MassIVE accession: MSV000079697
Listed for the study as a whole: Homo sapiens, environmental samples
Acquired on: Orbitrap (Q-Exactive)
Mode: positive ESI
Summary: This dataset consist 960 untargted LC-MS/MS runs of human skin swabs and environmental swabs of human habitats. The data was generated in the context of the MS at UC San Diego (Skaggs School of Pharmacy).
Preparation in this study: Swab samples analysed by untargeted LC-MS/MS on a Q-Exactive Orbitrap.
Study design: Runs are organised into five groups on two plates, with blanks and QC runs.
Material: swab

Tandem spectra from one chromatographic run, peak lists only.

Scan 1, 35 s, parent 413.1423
413.1410: 1.000 | 166.0864: 0.155 | 136.0521: 0.148 | 282.1497: 0.112
251.0925: 0.103 | 120.0823: 0.091 | 250.0849: 0.072 | 246.1258: 0.041
184.0755: 0.026 | 137.0615: 0.025 | 239.0907: 0.025 | 148.0521: 0.025
85.0297: 0.024 | 239.0648: 0.024 | 244.2412: 0.020 | 299.0513: 0.020
189.0551: 0.019 | 86.0971: 0.019

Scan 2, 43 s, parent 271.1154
271.1150: 1.000 | 231.0317: 0.423 | 247.0302: 0.416 | 239.0927: 0.179
229.0191: 0.177 | 213.0241: 0.171 | 201.0460: 0.164 | 167.0724: 0.156
116.0721: 0.151 | 84.9611: 0.146 | 215.0620: 0.137 | 201.0235: 0.117
253.1074: 0.104 | 192.9118: 0.082 | 201.9803: 0.077 | 227.0022: 0.067
95.0504: 0.066 | 248.9036: 0.065

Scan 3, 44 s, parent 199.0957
199.0944: 1.000 | 139.0754: 0.704 | 95.0496: 0.701 | 99.0445: 0.694
181.0857: 0.639 | 140.0469: 0.564 | 135.0804: 0.520 | 154.0883: 0.484
123.0443: 0.399 | 163.0753: 0.356 | 93.0703: 0.333 | 97.0652: 0.313
155.0703: 0.311 | 153.0910: 0.277 | 128.9525: 0.253 | 111.0808: 0.246
109.0663: 0.243 | 121.0651: 0.233

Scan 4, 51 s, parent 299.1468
273.0678: 1.000 | 173.0135: 0.905 | 187.0297: 0.635 | 109.0656: 0.581
95.0505: 0.576 | 85.0296: 0.518 | 181.0517: 0.499 | 151.0411: 0.484
183.1147: 0.459 | 205.0402: 0.447 | 187.1103: 0.433 | 175.0295: 0.432
281.1400: 0.419 | 116.0718: 0.376 | 123.0816: 0.367 | 140.1448: 0.354
255.0592: 0.350 | 99.0449: 0.346

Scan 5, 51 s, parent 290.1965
139.0390: 1.000 | 123.0442: 0.511 | 147.0442: 0.201 | 165.0546: 0.157
176.1207: 0.111 | 131.0832: 0.099 | 198.0903: 0.092 | 159.0784: 0.091
86.0979: 0.084 | 132.1036: 0.082 | 140.0441: 0.082 | 127.0768: 0.081
207.0679: 0.078 | 161.0612: 0.046 | 124.0489: 0.043 | 109.0663: 0.041
179.0713: 0.038 | 267.9926: 0.033

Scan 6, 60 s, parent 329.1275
217.0746: 1.000 | 199.0672: 0.656 | 205.0413: 0.630 | 187.0305: 0.602
311.1157: 0.581 | 329.1315: 0.548 | 313.1312: 0.362 | 125.0978: 0.185
235.0891: 0.164 | 143.1083: 0.113 | 205.0836: 0.092 | 312.1218: 0.087
205.0200: 0.072 | 86.0977: 0.058 | 114.0926: 0.058 | 215.0390: 0.052
284.1212: 0.050 | 98.9856: 0.049

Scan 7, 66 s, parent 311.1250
216.0541: 1.000 | 234.0647: 0.239 | 151.0389: 0.170 | 84.9602: 0.142
198.0436: 0.139 | 188.0594: 0.080 | 114.0917: 0.074 | 217.0609: 0.068
266.1906: 0.049 | 235.0714: 0.023 | 139.0399: 0.020

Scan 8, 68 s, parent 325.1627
194.0955: 1.000 | 299.1114: 0.926 | 307.1565: 0.616 | 287.0489: 0.352
176.0836: 0.254 | 114.0923: 0.248 | 214.0188: 0.239 | 85.0296: 0.219
316.1139: 0.211 | 315.0451: 0.187 | 187.1319: 0.184 | 152.0574: 0.174
142.9152: 0.162 | 309.1749: 0.161 | 81.0712: 0.154 | 95.9674: 0.152

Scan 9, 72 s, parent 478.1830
159.0764: 1.000 | 176.1029: 0.806 | 303.0862: 0.167 | 113.0727: 0.082
151.0409: 0.082 | 160.0811: 0.044 | 177.1082: 0.042 | 123.0450: 0.034
139.0404: 0.028 | 115.0881: 0.027 | 151.0775: 0.021

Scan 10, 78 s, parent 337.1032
123.0457: 1.000 | 184.1714: 0.927 | 139.0394: 0.908 | 231.0756: 0.657

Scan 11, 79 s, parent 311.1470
151.0390: 1.000 | 295.0869: 0.099 | 139.0405: 0.094 | 169.0517: 0.054
81.0347: 0.050 | 266.1892: 0.049 | 85.0295: 0.043 | 267.1241: 0.036
109.0660: 0.031 | 281.1047: 0.030 | 165.0932: 0.029 | 123.0826: 0.027
91.9231: 0.025 | 293.1472: 0.025 | 99.0456: 0.025 | 253.1076: 0.025
114.8896: 0.023 | 117.9973: 0.023

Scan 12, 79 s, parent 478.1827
159.0764: 1.000 | 176.1030: 0.758 | 113.0726: 0.140 | 303.0916: 0.097
151.0407: 0.081 | 160.0816: 0.046 | 177.1081: 0.039 | 139.0402: 0.036
217.1452: 0.034 | 115.0878: 0.033 | 458.3849: 0.026 | 430.9538: 0.026
123.8860: 0.024 | 92.0351: 0.022

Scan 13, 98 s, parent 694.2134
139.0390: 1.000 | 283.0601: 0.289 | 301.0701: 0.211 | 439.1009: 0.207
287.0545: 0.206 | 421.0909: 0.189 | 299.0549: 0.130 | 163.0391: 0.117
259.0600: 0.108 | 591.1495: 0.093 | 140.0424: 0.089 | 123.0457: 0.084
179.0339: 0.077 | 245.0481: 0.069 | 592.1627: 0.061 | 288.0627: 0.056
302.0793: 0.055 | 271.0642: 0.055

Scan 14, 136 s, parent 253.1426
253.1414: 1.000 | 99.0445: 0.345 | 111.0807: 0.306 | 109.0651: 0.229
237.1485: 0.202 | 149.0982: 0.153 | 135.0805: 0.152 | 123.0807: 0.145
95.0506: 0.143 | 125.0600: 0.142 | 195.1013: 0.141 | 137.0963: 0.138
211.0787: 0.124 | 235.1364: 0.112 | 177.0913: 0.106 | 219.1379: 0.106
107.0859: 0.105 | 127.0757: 0.102

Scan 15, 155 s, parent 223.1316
223.1306: 1.000 | 99.0444: 0.368 | 207.1377: 0.351 | 123.0806: 0.269
109.0651: 0.203 | 149.0960: 0.199 | 119.0857: 0.188 | 121.1014: 0.166
107.0858: 0.163 | 137.0962: 0.162 | 161.0960: 0.150 | 95.0496: 0.142
165.0933: 0.140 | 167.1089: 0.139 | 163.1117: 0.132 | 205.1223: 0.124
125.0962: 0.121 | 93.0703: 0.121

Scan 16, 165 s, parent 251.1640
251.1678: 1.000 | 133.1013: 0.993 | 125.0962: 0.975 | 93.0704: 0.971
169.1223: 0.880 | 123.0807: 0.817 | 99.0445: 0.740 | 175.1116: 0.676
233.1531: 0.673 | 109.0651: 0.651 | 85.0653: 0.632 | 111.0807: 0.583
151.1117: 0.572 | 107.0859: 0.548 | 109.1015: 0.534 | 105.0702: 0.532
95.0860: 0.485 | 119.0857: 0.479

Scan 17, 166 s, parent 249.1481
249.1509: 1.000 | 159.0826: 0.387 | 133.1029: 0.367 | 93.0703: 0.359
123.0806: 0.356 | 189.1272: 0.327 | 191.1062: 0.324 | 131.0855: 0.321
109.0651: 0.317 | 125.0963: 0.314 | 99.0444: 0.313 | 169.1222: 0.286
233.1535: 0.285 | 111.0808: 0.267 | 105.0702: 0.265 | 149.0961: 0.260
187.0782: 0.259 | 145.1011: 0.255

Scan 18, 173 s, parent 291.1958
99.0458: 1.000 | 123.0823: 0.994 | 127.1137: 0.957 | 109.0666: 0.934
107.0873: 0.902 | 125.0980: 0.856 | 139.0411: 0.832 | 95.0872: 0.784
163.1144: 0.770 | 133.1033: 0.762 | 119.0874: 0.736 | 93.0716: 0.698
149.0984: 0.692 | 123.0460: 0.637 | 135.0824: 0.629 | 109.1030: 0.620
147.1190: 0.620 | 121.1031: 0.611

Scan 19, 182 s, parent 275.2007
149.0961: 1.000 | 123.0807: 0.818 | 135.0804: 0.770 | 109.1015: 0.749
133.1013: 0.589 | 107.0859: 0.569 | 125.0598: 0.549 | 147.1168: 0.548
119.0857: 0.533 | 93.0704: 0.510 | 121.1013: 0.492 | 99.0445: 0.489
95.0870: 0.488 | 135.1168: 0.482 | 159.1167: 0.428 | 109.0651: 0.428
81.0705: 0.400 | 125.0977: 0.391

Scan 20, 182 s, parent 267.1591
267.1615: 1.000 | 99.0444: 0.555 | 249.1484: 0.490 | 245.0468: 0.406
123.0821: 0.390 | 209.1171: 0.387 | 191.1067: 0.373 | 231.1378: 0.366
121.1013: 0.349 | 107.0870: 0.326 | 167.1066: 0.315 | 109.0650: 0.309
93.0704: 0.299 | 95.0496: 0.288 | 189.1272: 0.288 | 85.0653: 0.279
145.1012: 0.277 | 95.0859: 0.270

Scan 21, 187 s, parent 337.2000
337.1979: 1.000 | 99.0455: 0.073 | 125.0978: 0.060 | 109.0651: 0.060
153.0910: 0.054 | 95.0496: 0.054 | 111.0807: 0.051 | 123.0820: 0.047
95.0860: 0.045 | 137.0963: 0.044 | 135.0805: 0.044 | 107.0858: 0.043
93.0713: 0.042 | 81.0705: 0.041 | 133.1013: 0.039 | 97.0652: 0.039
165.0910: 0.039 | 151.0755: 0.038

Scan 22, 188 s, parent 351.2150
109.0663: 1.000 | 293.1775: 0.925 | 99.0445: 0.905 | 125.0977: 0.829
333.2105: 0.797 | 107.0859: 0.678 | 149.0981: 0.626 | 123.0805: 0.620
121.1014: 0.609 | 93.0714: 0.606 | 251.1249: 0.603 | 153.0910: 0.591
135.0822: 0.586 | 95.0869: 0.579 | 335.1894: 0.569 | 165.0910: 0.550
85.0662: 0.519 | 145.1011: 0.513

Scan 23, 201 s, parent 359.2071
279.1949: 1.000 | 143.0703: 0.961 | 125.0962: 0.895 | 83.0861: 0.888
99.0444: 0.822 | 181.0494: 0.779 | 111.0807: 0.673 | 107.0858: 0.670
167.0701: 0.667 | 109.0651: 0.647 | 97.1016: 0.640 | 209.1172: 0.507
155.1087: 0.495 | 295.1900: 0.465 | 125.0613: 0.464 | 245.1423: 0.462
95.0496: 0.459 | 93.0703: 0.445

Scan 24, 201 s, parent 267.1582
267.1575: 1.000 | 99.0444: 0.787 | 249.1483: 0.654 | 107.0858: 0.537
123.0806: 0.534 | 95.0860: 0.524 | 209.1170: 0.504 | 109.0664: 0.487
93.0704: 0.476 | 135.0804: 0.473 | 121.1014: 0.433 | 85.0653: 0.427
81.0704: 0.415 | 167.1066: 0.391 | 205.1224: 0.373 | 133.1011: 0.368
191.1067: 0.365 | 95.0497: 0.361

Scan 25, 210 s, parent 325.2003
325.2040: 1.000 | 99.0445: 0.661 | 163.1117: 0.637 | 123.0806: 0.610
93.0703: 0.534 | 109.0651: 0.519 | 95.0860: 0.513 | 83.0497: 0.508
137.0597: 0.504 | 107.0858: 0.486 | 125.0962: 0.439 | 183.1018: 0.411
81.0704: 0.402 | 289.1843: 0.398 | 127.1120: 0.388 | 307.1902: 0.378
99.0808: 0.369 | 95.0496: 0.362

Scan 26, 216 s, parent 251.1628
251.1618: 1.000 | 93.0703: 0.269 | 133.1012: 0.235 | 151.1117: 0.165
123.0806: 0.153 | 169.1222: 0.143 | 125.0962: 0.139 | 85.0653: 0.125
175.1117: 0.111 | 233.1530: 0.107 | 109.0651: 0.085 | 107.0858: 0.082
105.0702: 0.079 | 147.1167: 0.073 | 99.0444: 0.070 | 111.0807: 0.068
95.0859: 0.063 | 81.0704: 0.058

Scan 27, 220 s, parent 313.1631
212.2008: 1.000 | 313.1619: 0.807 | 149.0596: 0.152 | 283.0962: 0.061
95.0860: 0.040 | 155.1428: 0.037 | 81.0704: 0.036 | 125.0963: 0.035
109.1014: 0.033 | 107.0858: 0.030 | 151.0389: 0.028 | 97.0651: 0.028
125.0599: 0.027 | 83.0496: 0.027 | 111.0807: 0.026 | 93.0705: 0.025
109.0651: 0.025 | 105.0339: 0.023

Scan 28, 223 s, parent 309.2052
205.1222: 1.000 | 223.1326: 0.762 | 99.0444: 0.649 | 291.1946: 0.640
309.2090: 0.543 | 127.1118: 0.390 | 125.0961: 0.371 | 109.0651: 0.340
107.0858: 0.335 | 123.0806: 0.335 | 163.1116: 0.231 | 93.0703: 0.231
95.0860: 0.219 | 155.1065: 0.219 | 193.1220: 0.214 | 153.0910: 0.213
99.0808: 0.209 | 121.1014: 0.204

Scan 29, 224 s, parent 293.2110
107.0858: 1.000 | 95.0859: 0.989 | 123.0806: 0.959 | 99.0456: 0.899
127.1119: 0.875 | 93.0703: 0.855 | 125.0977: 0.817 | 149.0961: 0.801
119.0871: 0.798 | 99.0808: 0.770 | 109.0651: 0.766 | 81.0704: 0.752
133.1012: 0.751 | 121.1012: 0.748 | 275.2050: 0.740 | 151.1118: 0.715
109.1015: 0.677 | 127.0771: 0.670

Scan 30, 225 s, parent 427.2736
125.0963: 1.000 | 93.0714: 0.985 | 99.0445: 0.905 | 109.0664: 0.879
107.0871: 0.836 | 123.0442: 0.800 | 275.1279: 0.730 | 83.0498: 0.641
95.0870: 0.604 | 123.0806: 0.598 | 81.0705: 0.563 | 133.1013: 0.561
109.1015: 0.520 | 127.0754: 0.452 | 95.0496: 0.436 | 163.1117: 0.428
183.1018: 0.423 | 97.0652: 0.421

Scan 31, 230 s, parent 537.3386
537.3419: 1.000 | 137.0598: 0.062 | 125.0963: 0.053 | 107.0858: 0.046
184.0730: 0.044 | 123.0806: 0.041 | 89.0602: 0.041 | 519.3331: 0.039
93.0713: 0.037 | 95.0495: 0.035 | 109.0650: 0.034 | 109.1015: 0.033
227.1272: 0.033 | 99.0455: 0.033 | 177.0546: 0.031 | 149.0962: 0.031
97.0651: 0.030 | 81.0704: 0.029

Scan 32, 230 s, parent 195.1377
81.0704: 1.000 | 93.0703: 0.679 | 135.1168: 0.549 | 195.1408: 0.517
133.1012: 0.514 | 107.0858: 0.480 | 95.0859: 0.451 | 159.1167: 0.371
149.1324: 0.369 | 91.0547: 0.332 | 79.0548: 0.324 | 177.1273: 0.267
151.1117: 0.229 | 137.0598: 0.215 | 131.0856: 0.214 | 97.0652: 0.209
121.1013: 0.200 | 107.0507: 0.199

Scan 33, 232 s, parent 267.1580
267.1564: 1.000 | 209.1172: 0.203 | 95.0860: 0.186 | 107.0858: 0.186
99.0445: 0.169 | 249.1485: 0.166 | 81.0705: 0.162 | 123.0806: 0.153
109.0651: 0.151 | 93.0703: 0.139 | 97.0652: 0.130 | 149.0981: 0.127
121.1013: 0.122 | 109.1014: 0.120 | 111.0809: 0.119 | 125.0977: 0.114
119.0857: 0.107 | 231.1381: 0.103

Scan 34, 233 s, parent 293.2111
95.0860: 1.000 | 107.0858: 0.964 | 93.0703: 0.810 | 293.2154: 0.705
105.0703: 0.701 | 81.0705: 0.695 | 99.0445: 0.690 | 123.0805: 0.681
151.1117: 0.661 | 119.0858: 0.653 | 125.0962: 0.651 | 277.2205: 0.621
275.2047: 0.614 | 147.1167: 0.583 | 109.1015: 0.563 | 121.1015: 0.554
99.0808: 0.551 | 133.1012: 0.547

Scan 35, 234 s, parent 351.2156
351.2141: 1.000 | 99.0456: 0.159 | 95.0860: 0.159 | 123.0820: 0.141
93.0703: 0.133 | 149.0982: 0.127 | 95.0506: 0.126 | 125.0963: 0.122
85.0662: 0.117 | 109.0651: 0.116 | 107.0871: 0.114 | 133.1011: 0.110
81.0706: 0.102 | 333.2106: 0.102 | 119.0872: 0.099 | 121.1029: 0.098
109.1015: 0.094 | 165.0933: 0.094

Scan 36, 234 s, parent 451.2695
451.2677: 1.000 | 419.2403: 0.092 | 433.2581: 0.087 | 137.0598: 0.076
309.1665: 0.074 | 125.0962: 0.071 | 249.1464: 0.069 | 99.0444: 0.062
109.0650: 0.055 | 107.0858: 0.054 | 165.0905: 0.053 | 123.0806: 0.042
95.0860: 0.042 | 193.1208: 0.040 | 335.1812: 0.039 | 121.1028: 0.038
95.0495: 0.038 | 163.1118: 0.037

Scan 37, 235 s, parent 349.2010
349.2043: 1.000 | 99.0444: 0.315 | 109.0651: 0.279 | 107.0860: 0.214
95.0859: 0.203 | 93.0703: 0.196 | 125.0963: 0.191 | 123.0806: 0.178
81.0704: 0.161 | 165.0909: 0.157 | 135.0804: 0.156 | 85.0662: 0.152
109.1016: 0.151 | 119.0856: 0.135 | 133.1012: 0.125 | 147.1167: 0.125
105.0714: 0.124 | 111.0809: 0.121

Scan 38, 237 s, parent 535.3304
535.3282: 1.000 | 137.0598: 0.074 | 125.0962: 0.067 | 309.1663: 0.064
477.2861: 0.053 | 517.3214: 0.052 | 419.2428: 0.049 | 107.0859: 0.048
251.1249: 0.043 | 335.1835: 0.042 | 95.0859: 0.036 | 149.0960: 0.035
99.0443: 0.034 | 123.0806: 0.034 | 227.1277: 0.033 | 167.0697: 0.033
109.0651: 0.032 | 379.2109: 0.031

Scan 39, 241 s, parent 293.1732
293.1775: 1.000 | 123.0806: 0.666 | 95.0859: 0.657 | 93.0703: 0.650
107.0859: 0.604 | 99.0444: 0.575 | 99.0809: 0.503 | 149.0962: 0.476
119.0858: 0.440 | 133.1012: 0.427 | 125.0962: 0.426 | 105.0703: 0.426
109.0652: 0.415 | 135.0804: 0.408 | 123.0420: 0.403 | 121.1013: 0.402
151.1116: 0.401 | 81.0704: 0.397

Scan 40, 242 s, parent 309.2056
291.2000: 1.000 | 99.0445: 0.976 | 123.0806: 0.867 | 107.0859: 0.854
125.0978: 0.852 | 245.0692: 0.819 | 93.0713: 0.731 | 95.0870: 0.721
81.0705: 0.697 | 293.2158: 0.676 | 109.1015: 0.655 | 309.2095: 0.632
99.0808: 0.611 | 109.0652: 0.594 | 133.1012: 0.584 | 121.1014: 0.581
149.0962: 0.569 | 275.2048: 0.566

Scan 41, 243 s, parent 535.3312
535.3282: 1.000 | 125.0962: 0.082 | 335.1866: 0.061 | 137.0599: 0.057
107.0859: 0.046 | 379.2098: 0.045 | 477.2856: 0.043 | 93.0705: 0.039
419.2448: 0.039 | 95.0494: 0.036 | 227.1271: 0.035 | 81.0705: 0.035
517.3197: 0.035 | 401.2189: 0.035 | 99.0444: 0.034 | 119.0856: 0.034
135.0802: 0.033 | 309.1658: 0.033

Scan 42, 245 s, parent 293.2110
95.0496: 1.000 | 151.1117: 0.925 | 209.1172: 0.719 | 107.0858: 0.638
95.0860: 0.600 | 275.2051: 0.535 | 149.0961: 0.508 | 93.0703: 0.496
163.1116: 0.473 | 99.0809: 0.442 | 81.0704: 0.442 | 147.1169: 0.428
109.1015: 0.427 | 121.1013: 0.396 | 133.1012: 0.389 | 119.0872: 0.375
99.0445: 0.372 | 127.1119: 0.367

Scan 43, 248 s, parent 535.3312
535.3279: 1.000 | 125.0963: 0.085 | 335.1823: 0.078 | 477.2834: 0.071
107.0858: 0.071 | 137.0600: 0.065 | 393.2258: 0.064 | 109.0650: 0.060
184.0729: 0.058 | 93.0703: 0.057 | 95.0858: 0.056 | 419.2417: 0.055
149.0959: 0.052 | 99.0445: 0.051 | 227.1265: 0.051 | 163.1115: 0.048
517.3192: 0.047 | 123.0807: 0.046

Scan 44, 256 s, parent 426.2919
240.2320: 1.000 | 241.2354: 0.769 | 242.2383: 0.353 | 243.2410: 0.062
426.2953: 0.054 | 275.1277: 0.044 | 95.0860: 0.044 | 109.1015: 0.034
183.1770: 0.031 | 357.0964: 0.022 | 81.0704: 0.022 | 107.0859: 0.021

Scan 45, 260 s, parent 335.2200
335.2249: 1.000 | 107.0859: 0.073 | 125.0962: 0.063 | 81.0705: 0.059
93.0704: 0.058 | 95.0870: 0.056 | 317.2151: 0.052 | 151.1118: 0.051
123.0806: 0.050 | 119.0858: 0.048 | 127.0755: 0.046 | 99.0445: 0.046
109.0650: 0.045 | 133.1013: 0.042 | 111.0820: 0.038 | 85.0654: 0.037
109.1027: 0.035 | 99.0809: 0.034

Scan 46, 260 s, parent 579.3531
579.3521: 1.000 | 125.0962: 0.227 | 184.0733: 0.209 | 463.2665: 0.197
521.3090: 0.153 | 437.2514: 0.146 | 107.0858: 0.140 | 123.0807: 0.132
227.1311: 0.131 | 213.1155: 0.127 | 111.0809: 0.117 | 363.2134: 0.116
109.0651: 0.116 | 97.1016: 0.113 | 81.0705: 0.113 | 99.0444: 0.112
93.0713: 0.111 | 83.0861: 0.108

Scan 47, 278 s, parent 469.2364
469.2396: 1.000 | 125.0977: 0.152 | 225.1098: 0.143 | 107.0871: 0.121
95.0860: 0.116 | 109.1015: 0.110 | 81.0705: 0.102 | 121.1013: 0.091
99.0445: 0.089 | 93.0703: 0.088 | 133.1012: 0.081 | 281.1359: 0.078
149.0960: 0.077 | 189.1147: 0.076 | 97.1027: 0.075 | 147.1167: 0.074
123.0807: 0.072 | 111.0807: 0.072

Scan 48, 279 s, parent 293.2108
151.1118: 1.000 | 95.0860: 0.734 | 275.2006: 0.641 | 93.0703: 0.619
107.0859: 0.600 | 81.0704: 0.557 | 109.1015: 0.557 | 133.1013: 0.523
99.0808: 0.503 | 95.0496: 0.493 | 121.1013: 0.493 | 163.1116: 0.477
119.0857: 0.431 | 149.0961: 0.420 | 125.0978: 0.416 | 137.0961: 0.389
177.1274: 0.371 | 123.0806: 0.367

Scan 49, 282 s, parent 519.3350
519.3348: 1.000 | 107.0859: 0.133 | 125.0962: 0.129 | 95.0860: 0.106
81.0704: 0.082 | 109.1016: 0.077 | 123.0807: 0.071 | 109.0650: 0.069
119.0856: 0.063 | 133.1010: 0.062 | 121.1014: 0.060 | 93.0703: 0.060
95.0495: 0.059 | 147.1169: 0.058 | 227.1269: 0.056 | 149.0961: 0.056
111.0806: 0.053 | 99.0444: 0.052

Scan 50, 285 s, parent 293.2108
151.1117: 1.000 | 99.0808: 0.931 | 293.2152: 0.892 | 95.0860: 0.837
277.2206: 0.816 | 93.0703: 0.752 | 107.0859: 0.747 | 81.0704: 0.700
109.1015: 0.607 | 121.1013: 0.578 | 125.0963: 0.561 | 135.1168: 0.554
133.1012: 0.548 | 95.0496: 0.510 | 179.1066: 0.489 | 99.0444: 0.480
123.0806: 0.469 | 275.2050: 0.464

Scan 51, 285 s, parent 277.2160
95.0859: 1.000 | 81.0705: 0.851 | 107.0858: 0.777 | 93.0703: 0.682
121.1028: 0.676 | 105.0701: 0.650 | 91.0547: 0.602 | 109.1027: 0.517
119.0856: 0.493 | 109.0651: 0.484 | 135.1168: 0.452 | 233.1327: 0.427
133.1012: 0.426 | 117.0715: 0.401 | 145.1011: 0.379 | 149.0253: 0.358
149.0960: 0.328 | 123.0806: 0.323

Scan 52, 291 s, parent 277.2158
81.0705: 1.000 | 95.0860: 0.985 | 93.0704: 0.769 | 107.0859: 0.662
121.1014: 0.619 | 109.1016: 0.597 | 105.0702: 0.593 | 91.0547: 0.505
135.1168: 0.500 | 233.1323: 0.452 | 133.1012: 0.448 | 149.0253: 0.389
119.0858: 0.382 | 147.1167: 0.379 | 99.0809: 0.332 | 151.1116: 0.323
117.0701: 0.322 | 145.1012: 0.315

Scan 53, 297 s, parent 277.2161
81.0705: 1.000 | 95.0860: 0.895 | 93.0703: 0.880 | 107.0859: 0.721
121.1014: 0.716 | 181.1222: 0.631 | 135.1169: 0.620 | 109.1015: 0.604
105.0702: 0.503 | 133.1012: 0.455 | 119.0858: 0.442 | 149.1325: 0.433
91.0547: 0.427 | 79.0548: 0.415 | 99.0808: 0.389 | 149.0234: 0.367
147.1167: 0.360 | 149.0959: 0.334

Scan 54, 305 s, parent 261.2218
203.1793: 1.000 | 243.2104: 0.841 | 261.2254: 0.550 | 133.1012: 0.537
93.0703: 0.532 | 109.1015: 0.527 | 147.1168: 0.514 | 95.0860: 0.489
121.1013: 0.424 | 107.0859: 0.390 | 135.1168: 0.350 | 119.0857: 0.333
187.1480: 0.331 | 161.1324: 0.325 | 159.1168: 0.316 | 201.1636: 0.300
81.0704: 0.286 | 173.1326: 0.281

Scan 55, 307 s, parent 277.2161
93.0703: 1.000 | 135.1168: 0.842 | 121.1013: 0.832 | 107.0858: 0.803
81.0704: 0.753 | 95.0860: 0.707 | 79.0548: 0.535 | 109.1015: 0.505
149.1325: 0.412 | 133.1012: 0.411 | 105.0714: 0.369 | 119.0857: 0.359
147.1167: 0.305 | 91.0557: 0.287 | 151.1138: 0.258 | 99.0808: 0.256
165.0547: 0.247 | 149.0235: 0.219

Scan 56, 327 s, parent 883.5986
883.5958: 1.000 | 107.0858: 0.022 | 125.0963: 0.022 | 95.0860: 0.020
109.1015: 0.019 | 81.0704: 0.017 | 123.0808: 0.016 | 227.1308: 0.015
93.0713: 0.015 | 163.1124: 0.012 | 99.0455: 0.012 | 79.0556: 0.012
119.0873: 0.011 | 131.0872: 0.011 | 95.0506: 0.010 | 121.1028: 0.010
135.0822: 0.010 | 145.1030: 0.010

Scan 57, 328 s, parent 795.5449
795.5436: 1.000 | 107.0858: 0.014 | 95.0870: 0.014 | 109.1015: 0.014
81.0704: 0.013 | 125.0964: 0.012 | 133.1013: 0.012 | 537.3785: 0.011
93.0713: 0.010 | 121.1028: 0.009 | 151.1118: 0.008 | 184.0761: 0.008
97.1017: 0.008 | 95.0496: 0.007 | 109.0663: 0.007 | 119.0858: 0.007
123.0819: 0.007 | 149.0981: 0.007

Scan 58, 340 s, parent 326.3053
95.0860: 1.000 | 76.0399: 0.928 | 90.0555: 0.826 | 97.1016: 0.724
81.0704: 0.705 | 83.0861: 0.679 | 109.1015: 0.614 | 309.2840: 0.581
121.1013: 0.375 | 111.1171: 0.298 | 308.2946: 0.294 | 135.1168: 0.287
123.1170: 0.285 | 93.0703: 0.216 | 85.1017: 0.210 | 107.0858: 0.201
310.2867: 0.159 | 149.1327: 0.152

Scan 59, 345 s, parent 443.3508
95.0860: 1.000 | 81.0705: 0.924 | 109.1015: 0.820 | 107.0859: 0.600
425.3488: 0.533 | 93.0703: 0.529 | 97.1016: 0.493 | 121.1014: 0.479
239.1831: 0.456 | 83.0861: 0.453 | 133.1011: 0.443 | 407.3319: 0.418
145.1030: 0.410 | 183.1170: 0.398 | 105.0702: 0.383 | 85.1026: 0.382
147.1187: 0.381 | 185.1351: 0.379

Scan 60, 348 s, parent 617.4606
617.4599: 1.000 | 95.0860: 0.038 | 81.0704: 0.033 | 109.1027: 0.029
95.0505: 0.028 | 107.0859: 0.028 | 89.0611: 0.022 | 109.0651: 0.020
93.0705: 0.020 | 149.0960: 0.020 | 125.0978: 0.020 | 121.1027: 0.019
97.0651: 0.019 | 123.0822: 0.018 | 99.0454: 0.017 | 133.1028: 0.017
133.0874: 0.017 | 105.0711: 0.015
